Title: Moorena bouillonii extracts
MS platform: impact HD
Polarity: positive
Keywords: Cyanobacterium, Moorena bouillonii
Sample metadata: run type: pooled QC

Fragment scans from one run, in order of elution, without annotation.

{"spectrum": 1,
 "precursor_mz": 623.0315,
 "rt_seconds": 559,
 "mz": [269.9231,287.9348,289.9328,331.9440,333.9394,351.9527,353.9470,393.9637,413.9713,415.9668,455.9836,457.9798,475.9906,477.9846,540.0040,541.0060,558.0148,623.0321],
 "height": [408,380,633,887,402,671,424,1860,1195,1034,1481,449,1809,3152,8220,951,2524,10000]}

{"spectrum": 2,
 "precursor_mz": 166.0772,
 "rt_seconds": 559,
 "mz": [83.0284,107.0330,123.0627,124.0615,125.0599,138.0751,148.0642,166.0738],
 "height": [1700,956,781,10000,1007,337,404,435]}

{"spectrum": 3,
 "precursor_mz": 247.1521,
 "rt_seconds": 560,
 "mz": [83.0306,107.0309,124.0611,125.0639,136.0357,148.0626,149.0665,163.0753,165.0935],
 "height": [925,836,10000,1151,440,1855,528,465,944]}

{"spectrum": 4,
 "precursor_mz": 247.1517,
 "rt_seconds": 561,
 "mz": [83.0279,107.0328,124.0614,125.0637,136.0374,148.0638,149.0687,150.0435,165.0923,187.0785,189.0941,204.1617,205.0906,245.1301],
 "height": [369,470,10000,709,647,3430,393,355,1461,364,436,426,345,374]}

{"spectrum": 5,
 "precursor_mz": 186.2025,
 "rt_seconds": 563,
 "mz": [74.0612,107.0337,131.0351,148.0619,157.0399,172.0663,186.2021],
 "height": [1225,637,846,548,652,669,10000]}

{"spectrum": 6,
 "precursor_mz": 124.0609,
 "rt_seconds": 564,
 "mz": [62.8928,83.0296,107.0315,121.0663,122.0726,124.0612],
 "height": [622,3711,1357,457,1713,10000]}

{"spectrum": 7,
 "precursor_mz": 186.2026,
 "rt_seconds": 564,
 "mz": [74.0633,131.0363,145.0547,160.0650,171.0585,184.0690,186.2017],
 "height": [1052,658,583,448,699,475,10000]}

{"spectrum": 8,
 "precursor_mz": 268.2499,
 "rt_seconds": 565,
 "mz": [69.0360,83.0518,98.0656,114.0987,121.0664,123.0904,148.0665,186.2031,224.2207,225.2254,226.2375,227.2391,268.2517],
 "height": [566,781,662,654,526,749,725,3999,654,582,10000,1307,1825]}

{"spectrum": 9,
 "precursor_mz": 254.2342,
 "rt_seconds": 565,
 "mz": [79.0237,81.0388,83.0533,95.0539,156.1506,184.8705,210.2042,212.2198,213.2215,254.2353],
 "height": [847,780,681,706,548,747,1295,10000,1295,2954]}

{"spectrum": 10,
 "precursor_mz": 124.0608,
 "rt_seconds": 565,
 "mz": [80.0182,83.0278,84.0279,105.0403,106.0384,107.0327,121.0664,122.0689,124.0604],
 "height": [474,2493,559,401,456,1677,462,1277,10000]}

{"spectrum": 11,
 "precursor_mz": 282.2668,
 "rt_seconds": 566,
 "mz": [69.0367,83.0542,84.0484,95.0568,97.0710,112.0830,142.1360,151.1241,238.2395,240.2535,241.2563,280.2510,282.2683],
 "height": [441,627,565,677,447,410,454,553,528,10000,1492,416,2411]}

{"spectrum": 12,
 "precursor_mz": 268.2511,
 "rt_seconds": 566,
 "mz": [83.0545,86.0677,98.0662,147.0585,170.1708,186.2025,213.0970,224.2190,226.2028,226.2377,227.2412,228.2126,268.2533],
 "height": [577,561,737,545,777,4800,625,673,633,10000,2147,529,1426]}

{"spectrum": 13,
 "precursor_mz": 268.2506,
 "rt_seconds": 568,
 "mz": [97.0701,148.0700,158.1663,186.2029,187.2068,226.2371,227.2383,268.2481],
 "height": [869,678,554,3135,579,10000,1853,1538]}

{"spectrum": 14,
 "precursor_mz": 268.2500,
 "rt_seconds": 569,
 "mz": [83.0546,97.0719,148.0633,184.1828,186.2038,226.2364,227.2372,268.2483],
 "height": [814,1702,793,825,5854,10000,2192,1242]}

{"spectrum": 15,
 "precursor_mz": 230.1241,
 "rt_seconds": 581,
 "mz": [100.9280,107.0320,117.9322,118.9403,120.9368,124.0606,128.9372,130.9347,132.9323,140.0360,148.0633,149.0594,150.9348,172.0645,189.0959,230.1245],
 "height": [801,2292,453,1321,818,5269,652,365,370,459,1603,2216,1381,690,447,10000]}

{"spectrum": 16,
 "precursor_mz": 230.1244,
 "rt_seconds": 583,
 "mz": [107.0315,116.9244,116.9439,118.9401,119.9486,124.0608,128.9356,130.9367,148.0641,149.0587,150.9366,151.9387,152.9307,167.9332,189.0980,230.1250],
 "height": [2537,1000,491,1207,659,6235,516,626,2834,3047,613,439,491,762,1072,10000]}

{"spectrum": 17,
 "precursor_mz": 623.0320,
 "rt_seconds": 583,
 "mz": [287.9354,289.9314,331.9449,351.9505,353.9473,393.9643,413.9717,415.9674,455.9832,457.9793,475.9899,477.9861,478.9846,540.0042,541.0068,558.0153,559.0189,623.0317],
 "height": [373,581,986,608,369,1973,1201,1234,1537,530,1939,3099,403,8229,968,2587,378,10000]}

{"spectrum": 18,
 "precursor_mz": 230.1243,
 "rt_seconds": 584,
 "mz": [107.0324,108.0421,116.9237,118.9439,119.9443,120.9375,124.0608,128.9373,148.0629,149.0599,149.9188,150.9344,189.0927,230.1247],
 "height": [2927,469,608,1295,535,707,4739,892,2042,2703,602,542,608,10000]}

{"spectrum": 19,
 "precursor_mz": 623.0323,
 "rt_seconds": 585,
 "mz": [289.9315,331.9438,351.9513,393.9647,413.9714,415.9669,455.9827,457.9793,475.9906,477.9862,540.0043,541.0070,558.0157,559.0170,623.0317],
 "height": [590,884,693,1809,1009,1060,1499,475,1656,3091,7987,897,2589,352,10000]}

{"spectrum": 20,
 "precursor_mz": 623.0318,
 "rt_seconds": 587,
 "mz": [289.9315,331.9450,351.9517,353.9483,393.9644,413.9720,415.9667,455.9833,457.9781,475.9903,477.9859,478.9824,540.0043,541.0052,558.0151,559.0178,623.0318],
 "height": [524,940,698,353,1797,1119,1072,1653,491,1664,3079,390,8392,996,2569,367,10000]}

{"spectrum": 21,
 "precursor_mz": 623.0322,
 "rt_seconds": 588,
 "mz": [269.9238,289.9319,331.9453,351.9514,373.9572,393.9642,413.9707,415.9653,455.9834,457.9785,475.9902,477.9858,478.9843,540.0039,541.0071,558.0158,559.0176,623.0318],
 "height": [372,559,982,747,374,1922,1262,1235,1807,596,1856,3439,375,8816,1031,2758,388,10000]}

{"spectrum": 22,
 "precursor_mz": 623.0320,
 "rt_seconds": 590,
 "mz": [289.9321,291.9272,331.9438,351.9519,353.9467,393.9643,413.9705,415.9677,455.9834,457.9787,475.9903,477.9858,478.9838,540.0042,541.0068,558.0155,559.0177,623.0316],
 "height": [583,340,948,636,335,1799,1149,1092,1585,488,1761,2992,367,7962,1037,2608,341,10000]}

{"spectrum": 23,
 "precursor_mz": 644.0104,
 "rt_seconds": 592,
 "mz": [282.8727,622.0316,644.0113],
 "height": [534,1619,10000]}
